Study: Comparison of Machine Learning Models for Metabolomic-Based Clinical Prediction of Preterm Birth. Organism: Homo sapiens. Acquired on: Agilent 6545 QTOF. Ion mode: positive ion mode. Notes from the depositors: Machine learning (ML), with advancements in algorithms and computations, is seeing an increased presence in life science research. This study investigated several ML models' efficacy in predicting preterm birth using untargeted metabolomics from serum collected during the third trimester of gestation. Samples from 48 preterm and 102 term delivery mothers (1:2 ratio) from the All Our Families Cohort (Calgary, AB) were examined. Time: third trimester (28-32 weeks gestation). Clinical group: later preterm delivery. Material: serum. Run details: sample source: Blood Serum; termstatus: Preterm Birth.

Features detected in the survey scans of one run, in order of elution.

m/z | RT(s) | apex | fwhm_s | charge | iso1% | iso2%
253.140 | 406 | 1.6e3 | 6 | - | - | -
261.109 | 406 | 7.3e2 | 4 | - | - | -
741.459 | 406 | 1.1e3 | 8 | - | - | -
297.130 | 406 | 6.0e2 | 6 | - | - | -
257.172 | 407 | 1.3e3 | 5 | - | - | -
177.089 | 407 | 8.8e2 | 4 | - | - | -
241.152 | 407 | 9.4e2 | 4 | - | - | -
419.260 | 407 | 1.2e3 | 6 | - | - | -
382.726 | 407 | 8.4e2 | 9 | - | - | -
123.081 | 407 | 8.1e2 | 14 | - | - | -
226.974 | 407 | 5.9e2 | 4 | - | - | -
579.333 | 407 | 4.9e2 | 11 | - | - | -
237.109 | 408 | 2.5e3 | 5 | - | - | -
274.183 | 408 | 5.1e2 | 3 | - | - | -
193.120 | 408 | 1.5e3 | 4 | - | - | -
356.219 | 408 | 8.5e2 | 3 | - | - | -
401.760 | 408 | 5.1e2 | 10 | - | - | -
404.237 | 408 | 2.3e3 | 10 | 2 | 39 | -
178.122 | 408 | 5.7e2 | 4 | - | - | -
231.099 | 409 | 6.1e2 | 4 | - | - | -
785.484 | 409 | 5.5e2 | 9 | - | - | -
210.146 | 409 | 2.6e3 | 3 | - | - | -
426.752 | 409 | 9.0e2 | 8 | - | - | -
155.107 | 409 | 5.0e2 | 8 | - | - | -
188.164 | 410 | 1.1e3 | 4 | - | - | -
217.082 | 410 | 6.9e2 | 3 | - | - | -
126.549 | 410 | 6.3e2 | 4 | - | - | -
345.188 | 410 | 6.7e2 | 5 | - | - | -
426.250 | 411 | 2.1e3 | 9 | - | - | -
339.177 | 411 | 5.1e2 | 6 | - | - | -
445.786 | 411 | 5.0e2 | 10 | - | - | -
585.269 | 411 | 1.8e3 | 3 | 1 | 38 | -
448.264 | 411 | 1.6e3 | 9 | 2 | 50 | -
219.175 | 412 | 1.7e3 | 4 | - | - | -
470.277 | 412 | 1.4e3 | 8 | - | - | -
277.141 | 412 | 1.1e3 | 6 | - | - | -
463.287 | 412 | 7.5e2 | 9 | - | - | -
171.117 | 412 | 6.0e2 | 4 | - | - | -
129.070 | 412 | 5.6e2 | 3 | - | - | -
423.773 | 412 | 5.2e2 | 10 | - | - | -
229.119 | 412 | 5.1e2 | 3 | - | - | -
470.778 | 413 | 7.2e2 | 7 | - | - | -
308.185 | 413 | 5.0e2 | 6 | - | - | -
315.177 | 413 | 2.9e3 | 3 | 1 | 12 | -
389.213 | 413 | 1.0e3 | 7 | - | - | -
264.160 | 413 | 8.2e2 | 4 | - | - | -
347.159 | 413 | 6.1e2 | 3 | - | - | -
369.141 | 414 | 7.4e2 | 4 | - | - | -
149.133 | 414 | 5.0e2 | 7 | - | - | -
230.175 | 415 | 3.6e3 | 5 | 1 | 14 | -
447.271 | 415 | 1.1e3 | 5 | - | - | -
137.096 | 415 | 7.9e2 | 7 | - | - | -
259.054 | 415 | 6.6e2 | 4 | - | - | -
411.227 | 415 | 6.3e2 | 9 | 2 | 44 | -
492.289 | 415 | 1.1e3 | 8 | 2 | 39 | -
298.073 | 415 | 7.4e2 | 3 | - | - | -
259.085 | 415 | 4.8e2 | 4 | - | - | -
271.151 | 415 | 2.1e3 | 5 | - | - | -
157.122 | 415 | 8.2e2 | 4 | - | - | -
287.080 | 415 | 7.1e2 | 3 | - | - | -
146.565 | 415 | 6.9e2 | 7 | - | - | -
202.120 | 415 | 6.4e2 | 4 | - | - | -
251.104 | 415 | 5.5e2 | 6 | - | - | -
295.188 | 415 | 5.2e2 | 17 | - | - | -
289.140 | 415 | 4.8e2 | 16 | - | - | -
203.128 | 416 | 2.4e3 | 3 | - | - | -
241.075 | 416 | 2.3e3 | 4 | - | - | -
222.102 | 416 | 1.2e3 | 3 | - | - | -
449.211 | 416 | 1.1e3 | 3 | - | - | -
125.096 | 416 | 1.1e3 | 4 | - | - | -
142.056 | 416 | 8.7e2 | 4 | - | - | -
132.549 | 416 | 7.6e2 | 4 | - | - | -
443.195 | 416 | 6.4e2 | 2 | - | - | -
274.049 | 416 | 5.0e2 | 3 | - | - | -
121.101 | 416 | 5.0e2 | 14 | - | - | -
355.172 | 416 | 4.9e2 | 4 | - | - | -
223.094 | 416 | 7.4e2 | 4 | - | - | -
180.138 | 416 | 5.7e2 | 6 | - | - | -
226.180 | 417 | 3.0e3 | 3 | - | - | -
244.190 | 417 | 2.5e3 | 3 | 1 | 15 | -
214.150 | 417 | 7.3e2 | 5 | - | - | -
241.120 | 417 | 2.2e3 | 3 | 1 | 16 | -
514.302 | 417 | 6.8e2 | 9 | - | - | -
433.239 | 417 | 7.3e2 | 8 | - | - | -
536.315 | 417 | 5.1e2 | 9 | - | - | -
158.154 | 418 | 1.2e3 | 4 | - | - | -
123.081 | 418 | 5.0e2 | 4 | - | - | -
423.199 | 418 | 6.2e2 | 5 | - | - | -
251.162 | 418 | 1.2e3 | 16 | - | - | -
163.039 | 418 | 5.0e2 | 2 | - | - | -
279.039 | 419 | 8.7e2 | 3 | - | - | -
323.146 | 419 | 6.5e2 | 11 | - | - | -
313.161 | 419 | 3.2e3 | 4 | 1 | 12 | -
256.130 | 419 | 1.1e3 | 3 | - | - | -
265.104 | 420 | 2.4e3 | 4 | - | - | -
359.203 | 420 | 5.2e2 | 9 | - | - | -
195.099 | 420 | 7.6e2 | 4 | - | - | -
328.247 | 420 | 5.8e2 | 3 | - | - | -
283.151 | 421 | 1.8e3 | 8 | 1 | 16 | -
169.086 | 421 | 6.4e2 | 10 | - | - | -
275.125 | 421 | 6.0e2 | 9 | - | - | -
307.187 | 421 | 4.9e2 | 4 | - | - | -
237.109 | 421 | 1.8e3 | 4 | - | - | -
151.148 | 421 | 7.2e2 | 5 | - | - | -
209.151 | 422 | 1.7e3 | 4 | - | - | -
325.161 | 422 | 5.1e2 | 10 | - | - | -
253.141 | 422 | 3.6e3 | 4 | 1 | 13 | -
68.993 | 422 | 1.4e3 | 89 | - | - | -
442.336 | 422 | 7.2e2 | 7 | - | - | -
265.141 | 423 | 1.0e3 | 22 | - | - | -
186.149 | 423 | 1.0e3 | 4 | - | - | -
167.143 | 423 | 4.8e2 | 5 | - | - | -
321.166 | 423 | 5.1e2 | 9 | - | - | -
233.115 | 423 | 2.2e3 | 4 | - | - | -
425.310 | 423 | 5.7e2 | 6 | - | - | -
337.197 | 423 | 5.1e2 | 4 | - | - | -
313.198 | 424 | 8.5e2 | 4 | - | - | -
580.373 | 424 | 5.9e2 | 9 | - | - | -
292.152 | 424 | 1.2e3 | 3 | - | - | -
249.146 | 425 | 2.1e3 | 15 | 1 | 14 | -
223.130 | 425 | 4.9e2 | 5 | - | - | -
236.162 | 425 | 1.2e3 | 10 | - | - | -
292.190 | 425 | 7.4e2 | 3 | - | - | -
535.344 | 425 | 1.8e3 | 10 | 1 | 25 | -
291.120 | 425 | 8.7e2 | 4 | - | - | -
623.396 | 426 | 2.7e3 | 9 | - | - | -
579.370 | 426 | 2.4e3 | 10 | - | - | -
253.104 | 426 | 1.3e3 | 4 | - | - | -
251.125 | 426 | 1.1e3 | 13 | - | - | -
123.081 | 426 | 5.0e2 | 3 | - | - | -
219.099 | 427 | 1.1e3 | 4 | - | - | -
191.164 | 427 | 7.2e2 | 4 | - | - | -
285.203 | 427 | 9.5e2 | 3 | - | - | -
624.399 | 427 | 9.2e2 | 8 | - | - | -
139.112 | 427 | 5.0e2 | 5 | - | - | -
668.425 | 427 | 7.7e2 | 10 | - | - | -
461.270 | 427 | 5.4e2 | 10 | - | - | -
166.075 | 427 | 5.0e2 | 2 | - | - | -
253.177 | 428 | 3.4e3 | 3 | 1 | 18 | -
491.316 | 428 | 1.4e3 | 10 | - | - | -
279.120 | 428 | 9.5e2 | 4 | - | - | -
585.269 | 428 | 2.0e3 | 3 | 1 | 30 | -
712.452 | 428 | 5.6e2 | 9 | - | - | -
755.474 | 428 | 1.1e3 | 9 | - | - | -
255.156 | 428 | 7.8e2 | 6 | - | - | -
367.219 | 429 | 1.7e3 | 8 | 2 | 38 | -
263.125 | 429 | 1.6e3 | 4 | - | - | -
281.135 | 429 | 5.0e2 | 16 | - | - | -
341.193 | 429 | 1.5e3 | 4 | - | - | -
490.297 | 429 | 2.7e3 | 6 | - | - | -
667.422 | 429 | 2.6e3 | 10 | - | - | -
711.448 | 429 | 1.9e3 | 9 | - | - | -
411.245 | 430 | 2.8e3 | 9 | - | - | -
389.232 | 430 | 2.5e3 | 8 | 2 | 37 | -
408.767 | 430 | 5.9e2 | 9 | - | - | -
185.057 | 430 | 5.1e2 | 3 | - | - | -
163.075 | 430 | 3.4e3 | 5 | 1 | 13 | -
145.065 | 430 | 1.4e3 | 4 | - | - | -
142.041 | 430 | 9.7e2 | 4 | - | - | -
117.069 | 430 | 6.9e2 | 4 | - | - | -
270.205 | 430 | 4.9e2 | 4 | - | - | -
799.500 | 430 | 6.1e2 | 9 | - | - | -
411.747 | 430 | 1.1e3 | 9 | 2 | 29 | -
294.159 | 431 | 9.0e2 | 2 | - | - | -
171.101 | 431 | 6.7e2 | 4 | - | - | -
185.569 | 431 | 6.0e2 | 4 | - | - | -
313.133 | 431 | 2.2e3 | 4 | 1 | 18 | -
571.344 | 431 | 1.9e3 | 3 | 1 | 27 | -
157.070 | 431 | 1.8e3 | 3 | - | - | -
593.326 | 431 | 1.3e3 | 3 | 1 | 27 | -
329.103 | 431 | 9.6e2 | 3 | - | - | -
243.136 | 431 | 9.0e2 | 5 | - | - | -
301.198 | 431 | 8.2e2 | 13 | - | - | -
125.095 | 431 | 4.8e2 | 4 | - | - | -
263.161 | 431 | 3.5e3 | 4 | 1 | 15 | -
433.259 | 431 | 2.7e3 | 9 | 2 | 40 | -
158.154 | 431 | 2.0e3 | 3 | - | - | -
320.183 | 431 | 9.9e2 | 4 | - | - | -
227.059 | 431 | 8.1e2 | 3 | - | - | -
430.780 | 431 | 6.7e2 | 8 | - | - | -
328.096 | 431 | 6.6e2 | 4 | - | - | -
382.144 | 431 | 5.8e2 | 4 | - | - | -
587.308 | 431 | 5.6e2 | 3 | - | - | -
444.280 | 431 | 5.0e2 | 9 | - | - | -
455.271 | 432 | 2.5e3 | 9 | 2 | 38 | -
373.219 | 432 | 2.1e3 | 6 | - | - | -
239.163 | 432 | 8.3e2 | 5 | - | - | -
359.137 | 432 | 8.2e2 | 4 | - | - | -
477.286 | 432 | 1.8e3 | 10 | 2 | 52 | -
626.352 | 432 | 8.9e2 | 3 | 1 | 32 | -
499.799 | 432 | 8.4e2 | 9 | 2 | 31 | -
535.286 | 432 | 8.4e2 | 4 | - | - | -
474.806 | 432 | 6.0e2 | 8 | - | - | -
321.166 | 432 | 4.9e2 | 13 | - | - | -
648.333 | 433 | 5.9e2 | 3 | - | - | -
300.198 | 433 | 9.9e2 | 4 | - | - | -
390.226 | 433 | 7.8e2 | 4 | - | - | -
277.120 | 433 | 5.8e2 | 3 | - | - | -
521.812 | 433 | 5.6e2 | 10 | - | - | -
466.315 | 434 | 2.7e3 | 4 | 1 | 25 | -
160.544 | 434 | 2.2e3 | 3 | 2 | 19 | -
263.088 | 434 | 1.7e3 | 3 | - | - | -
521.320 | 434 | 1.2e3 | 21 | - | - | -
252.635 | 434 | 1.0e3 | 3 | - | - | -
412.283 | 434 | 7.9e2 | 3 | - | - | -
325.059 | 434 | 7.7e2 | 4 | - | - | -
353.193 | 434 | 7.2e2 | 4 | - | - | -
448.303 | 434 | 5.4e2 | 3 | - | - | -
488.298 | 434 | 3.1e3 | 3 | 1 | 24 | -
181.058 | 434 | 1.4e3 | 3 | - | - | -
285.071 | 434 | 1.3e3 | 4 | - | - | -
285.166 | 434 | 1.3e3 | 6 | - | - | -
138.549 | 434 | 1.1e3 | 3 | - | - | -
241.107 | 434 | 1.1e3 | 3 | - | - | -
452.793 | 434 | 6.4e2 | 10 | - | - | -
430.294 | 434 | 5.9e2 | 4 | - | - | -
311.146 | 434 | 5.0e2 | 12 | - | - | -
249.107 | 435 | 1.6e3 | 3 | 2 | 26 | -
499.297 | 435 | 1.6e3 | 10 | - | - | -
543.323 | 435 | 8.6e2 | 8 | 2 | 62 | -
217.120 | 435 | 1.1e3 | 5 | - | - | -
358.182 | 435 | 5.5e2 | 2 | - | - | -
291.156 | 435 | 1.7e3 | 9 | - | - | -
219.159 | 435 | 1.7e3 | 4 | - | - | -
188.000 | 435 | 1.5e3 | 4 | - | - | -
330.263 | 435 | 1.0e3 | 3 | - | - | -
320.101 | 435 | 7.4e2 | 4 | - | - | -
565.337 | 435 | 7.2e2 | 7 | 2 | 53 | -
109.101 | 435 | 7.1e2 | 4 | - | - | -
266.145 | 435 | 6.4e2 | 4 | - | - | -
131.002 | 436 | 1.8e3 | 4 | - | - | -
150.072 | 436 | 9.5e2 | 4 | - | - | -
347.208 | 436 | 6.5e2 | 2 | - | - | -
172.028 | 436 | 5.9e2 | 3 | - | - | -
57.069 | 436 | 4.9e2 | 4 | - | - | -
303.111 | 436 | 3.1e3 | 4 | 1 | 16 | -
241.141 | 436 | 2.0e3 | 5 | - | - | -
345.224 | 436 | 1.8e3 | 11 | - | - | -
170.083 | 436 | 1.3e3 | 4 | 2 | 20 | -
127.112 | 436 | 1.1e3 | 4 | - | - | -
327.141 | 436 | 9.9e2 | 7 | - | - | -
313.096 | 436 | 5.8e2 | 5 | - | - | -
175.080 | 436 | 5.2e2 | 4 | - | - | -
283.151 | 437 | 9.8e2 | 5 | - | - | -
208.170 | 437 | 5.9e2 | 3 | - | - | -
445.276 | 437 | 3.3e3 | 7 | 1 | 20 | -
209.114 | 437 | 1.8e3 | 4 | - | - | -
265.177 | 438 | 2.8e3 | 12 | - | - | -
440.248 | 438 | 6.0e2 | 9 | - | - | -
267.156 | 438 | 9.3e2 | 11 | - | - | -
462.261 | 438 | 6.1e2 | 8 | - | - | -
433.275 | 439 | 2.5e3 | 10 | - | - | -
219.174 | 439 | 9.3e2 | 4 | - | - | -
325.161 | 439 | 6.7e2 | 4 | - | - | -
396.219 | 439 | 6.4e2 | 7 | 2 | 41 | -
247.130 | 439 | 8.2e2 | 9 | - | - | -
477.301 | 440 | 1.6e3 | 9 | 1 | 27 | -
418.234 | 440 | 6.4e2 | 10 | - | - | -
89.008 | 440 | 6.3e2 | 89 | - | - | -
167.143 | 441 | 1.9e3 | 4 | - | - | -
185.153 | 441 | 1.5e3 | 8 | - | - | -
337.198 | 441 | 6.0e2 | 9 | - | - | -
70.012 | 441 | 2.3e3 | 89 | - | - | -
351.177 | 441 | 1.7e3 | 4 | - | - | -
378.151 | 441 | 7.2e2 | 3 | - | - | -
132.567 | 441 | 7.0e2 | 4 | - | - | -
123.117 | 441 | 6.1e2 | 6 | - | - | -
159.554 | 441 | 9.9e2 | 4 | - | - | -
279.193 | 441 | 8.9e2 | 13 | - | - | -
105.033 | 441 | 6.7e2 | 3 | - | - | -
239.127 | 442 | 2.4e3 | 4 | - | - | -
163.075 | 442 | 2.4e3 | 4 | 1 | 13 | -
390.252 | 442 | 7.6e2 | 10 | - | - | -
187.065 | 442 | 6.7e2 | 3 | - | - | -
247.094 | 442 | 6.4e2 | 3 | - | - | -
323.080 | 442 | 4.9e2 | 3 | - | - | -
243.055 | 442 | 1.9e3 | 4 | - | - | -
226.052 | 442 | 1.0e3 | 4 | - | - | -
311.182 | 442 | 9.5e2 | 7 | - | - | -
215.059 | 442 | 7.1e2 | 3 | - | - | -
355.143 | 442 | 6.7e2 | 2 | - | - | -
267.192 | 443 | 5.9e2 | 6 | - | - | -
223.130 | 443 | 5.8e2 | 9 | - | - | -
101.949 | 443 | 6.0e2 | 11 | - | - | -
296.255 | 443 | 1.0e3 | 3 | - | - | -
565.352 | 443 | 5.7e2 | 13 | - | - | -
199.181 | 443 | 5.1e2 | 3 | - | - | -
168.139 | 443 | 4.9e2 | 2 | - | - | -
158.154 | 444 | 9.7e2 | 4 | - | - | -
205.143 | 444 | 7.3e2 | 3 | - | - | -
342.263 | 444 | 6.0e2 | 5 | - | - | -
218.115 | 444 | 8.3e2 | 3 | - | - | -
402.169 | 444 | 5.2e2 | 2 | - | - | -
263.123 | 445 | 1.8e3 | 6 | - | - | -
237.109 | 445 | 9.0e2 | 5 | - | - | -
112.991 | 445 | 6.0e2 | 6 | - | - | -
309.128 | 445 | 1.8e3 | 5 | - | - | -
299.146 | 445 | 1.2e3 | 5 | - | - | -
145.122 | 445 | 9.8e2 | 5 | - | - | -
367.172 | 445 | 5.8e2 | 10 | - | - | -
171.138 | 445 | 5.3e2 | 3 | - | - | -
356.195 | 446 | 5.2e2 | 3 | - | - | -
511.234 | 446 | 2.3e3 | 3 | 1 | 25 | 40
355.194 | 446 | 1.8e3 | 3 | 2 | 37 | -
459.292 | 446 | 1.8e3 | 4 | - | - | -
275.116 | 446 | 1.7e3 | 3 | - | - | -
371.098 | 446 | 1.6e3 | 4 | - | - | -
481.274 | 446 | 1.3e3 | 3 | - | - | -
230.248 | 446 | 1.2e3 | 5 | - | - | -
240.129 | 446 | 1.2e3 | 4 | 2 | 33 | -
388.088 | 446 | 9.5e2 | 4 | - | - | -
248.117 | 446 | 8.8e2 | 4 | - | - | -
109.101 | 446 | 8.7e2 | 7 | - | - | -
366.182 | 446 | 6.9e2 | 3 | - | - | -
512.203 | 446 | 6.4e2 | 3 | - | - | -
373.664 | 446 | 5.5e2 | 4 | - | - | -
307.100 | 446 | 5.1e2 | 5 | - | - | -
170.083 | 446 | 3.0e3 | 6 | - | - | -
150.072 | 446 | 2.6e3 | 7 | 2 | 18 | -
461.267 | 446 | 1.8e3 | 3 | - | - | -
230.144 | 446 | 1.6e3 | 4 | 2 | 41 | -
365.124 | 446 | 1.4e3 | 3 | - | - | -
349.204 | 446 | 1.4e3 | 3 | 2 | 33 | -
57.069 | 446 | 1.3e3 | 6 | - | - | -
339.218 | 446 | 1.3e3 | 3 | 2 | 52 | -
318.075 | 446 | 1.2e3 | 7 | - | - | -
325.093 | 446 | 8.9e2 | 3 | - | - | -
107.966 | 446 | 8.5e2 | 6 | - | - | -
475.257 | 446 | 8.2e2 | 4 | - | - | -
245.621 | 446 | 7.7e2 | 3 | - | - | -
369.188 | 446 | 7.4e2 | 8 | - | - | -
257.107 | 446 | 7.2e2 | 5 | - | - | -
374.166 | 446 | 6.2e2 | 4 | - | - | -
269.154 | 446 | 5.5e2 | 3 | - | - | -
127.112 | 447 | 3.2e3 | 5 | - | - | -
251.125 | 447 | 2.9e3 | 6 | - | - | -
309.166 | 447 | 1.5e3 | 6 | 1 | 17 | -
247.620 | 447 | 5.1e2 | 4 | - | - | -
460.301 | 447 | 4.9e2 | 14 | - | - | -
482.739 | 447 | 4.8e2 | 3 | 2 | 87 | -
319.083 | 447 | 1.3e3 | 5 | - | - | -
190.001 | 447 | 9.7e2 | 5 | - | - | -
313.097 | 447 | 7.2e2 | 7 | - | - | -
276.157 | 447 | 6.6e2 | 3 | - | - | -
170.585 | 447 | 5.9e2 | 7 | - | - | -
293.172 | 448 | 1.8e3 | 9 | - | - | -
279.156 | 448 | 1.6e3 | 8 | - | - | -
172.028 | 448 | 1.0e3 | 6 | - | - | -
158.078 | 448 | 5.5e2 | 7 | - | - | -
245.115 | 448 | 2.3e3 | 4 | - | - | -
349.158 | 448 | 8.8e2 | 5 | - | - | -
175.079 | 448 | 1.2e3 | 7 | - | - | -
310.200 | 448 | 6.1e2 | 4 | - | - | -
289.140 | 448 | 5.9e2 | 7 | - | - | -
313.198 | 449 | 3.1e3 | 5 | 1 | 17 | -
281.134 | 449 | 9.5e2 | 8 | - | - | -
307.151 | 449 | 7.8e2 | 11 | - | - | -
290.268 | 449 | 1.3e3 | 3 | - | - | -
385.182 | 450 | 6.9e2 | 8 | - | - | -
233.151 | 450 | 5.2e2 | 3 | - | - | -
249.146 | 450 | 2.6e3 | 6 | - | - | -
293.136 | 450 | 1.5e3 | 5 | 1 | 21 | -
315.177 | 450 | 9.6e2 | 5 | - | - | -
359.203 | 450 | 8.7e2 | 7 | - | - | -
261.145 | 450 | 1.3e3 | 9 | - | - | -
223.168 | 450 | 9.9e2 | 6 | - | - | -
371.203 | 450 | 5.2e2 | 7 | - | - | -
205.120 | 451 | 8.3e2 | 6 | - | - | -
295.187 | 451 | 1.0e3 | 9 | - | - | -
311.146 | 451 | 7.4e2 | 6 | - | - | -
247.129 | 451 | 2.7e3 | 9 | 1 | 13 | -
277.141 | 451 | 9.7e2 | 9 | - | - | -
403.229 | 451 | 8.9e2 | 8 | - | - | -
211.130 | 452 | 2.2e3 | 4 | - | - | -
429.275 | 453 | 5.9e2 | 9 | - | - | -
418.755 | 453 | 1.1e3 | 9 | 2 | 37 | -
337.161 | 453 | 1.1e3 | 4 | - | - | -
725.464 | 453 | 1.1e3 | 10 | - | - | -
61.508 | 453 | 5.0e2 | 27 | - | - | -
528.318 | 454 | 1.6e3 | 9 | - | - | -
769.490 | 454 | 7.6e2 | 10 | 1 | 35 | -
550.833 | 454 | 7.0e2 | 10 | - | - | -
503.828 | 454 | 6.1e2 | 11 | - | - | -
184.170 | 454 | 5.3e2 | 4 | - | - | -
813.516 | 454 | 5.0e2 | 10 | - | - | -
440.266 | 454 | 2.7e3 | 10 | 1 | 14 | -
484.292 | 454 | 2.4e3 | 10 | 2 | 51 | -
506.306 | 454 | 2.2e3 | 8 | 2 | 51 | -
407.203 | 454 | 2.0e3 | 4 | 1 | 19 | -
374.227 | 454 | 1.1e3 | 11 | - | - | -
295.151 | 454 | 8.4e2 | 5 | - | - | -
481.814 | 454 | 6.2e2 | 9 | - | - | -
525.840 | 454 | 6.1e2 | 10 | - | - | -
572.846 | 454 | 5.9e2 | 9 | - | - | -
451.288 | 454 | 5.5e2 | 9 | 2 | 62 | -
418.253 | 454 | 2.5e3 | 10 | 1 | 16 | -
396.240 | 454 | 2.0e3 | 10 | 2 | 42 | -
459.801 | 454 | 6.9e2 | 10 | - | - | -
223.130 | 454 | 6.7e2 | 4 | - | - | -
437.788 | 454 | 6.6e2 | 9 | 2 | 48 | -
